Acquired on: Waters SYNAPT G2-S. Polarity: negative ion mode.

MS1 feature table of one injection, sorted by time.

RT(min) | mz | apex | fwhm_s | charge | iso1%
3.58 | 333.150 | 4.6e2 | 11 | - | -
3.58 | 453.168 | 4.4e2 | 4 | - | -
3.58 | 508.215 | 4.3e2 | 9 | - | -
3.60 | 359.130 | 2.8e3 | 4 | - | -
3.60 | 371.167 | 1.6e3 | 5 | - | -
3.60 | 413.141 | 1.5e3 | 4 | - | -
3.60 | 289.162 | 7.5e2 | 5 | - | -
3.60 | 393.074 | 5.4e2 | 5 | - | -
3.60 | 174.955 | 3.5e2 | 17 | - | -
3.60 | 404.168 | 2.9e2 | 18 | - | -
3.60 | 215.091 | 2.6e2 | 6 | - | -
3.62 | 377.141 | 3.8e3 | 6 | 1 | 21
3.62 | 324.153 | 3.2e3 | 5 | 1 | 18
3.62 | 193.034 | 2.9e3 | 4 | - | -
3.62 | 218.084 | 1.3e3 | 4 | - | -
3.62 | 271.153 | 1.3e3 | 6 | 1 | 18
3.62 | 177.095 | 8.7e2 | 4 | - | -
3.62 | 399.122 | 8.0e2 | 5 | - | -
3.62 | 273.168 | 4.0e2 | 5 | - | -
3.62 | 421.108 | 3.0e2 | 4 | - | -
3.62 | 425.174 | 2.7e2 | 15 | - | -
3.62 | 116.050 | 2.6e2 | 10 | - | -
3.63 | 137.023 | 7.7e2 | 5 | - | -
3.63 | 199.096 | 6.6e2 | 9 | - | -
3.63 | 401.086 | 5.4e2 | 5 | - | -
3.63 | 132.048 | 3.1e2 | 20 | - | -
3.63 | 280.116 | 3.0e2 | 12 | - | -
3.63 | 459.217 | 2.6e2 | 13 | - | -
3.63 | 445.200 | 2.5e2 | 14 | - | -
3.65 | 184.097 | 3.2e3 | 6 | 1 | 14
3.65 | 240.122 | 1.5e3 | 6 | 1 | 21
3.65 | 245.091 | 1.4e3 | 5 | - | -
3.65 | 625.131 | 1.1e3 | 21 | 1 | 41
3.65 | 457.157 | 9.8e2 | 6 | - | -
3.65 | 422.143 | 9.6e2 | 5 | - | -
3.65 | 471.088 | 7.9e2 | 8 | 1 | 28
3.65 | 375.162 | 5.9e2 | 5 | - | -
3.65 | 171.138 | 5.5e2 | 6 | - | -
3.65 | 413.178 | 5.0e2 | 7 | - | -
3.65 | 330.100 | 3.5e2 | 8 | - | -
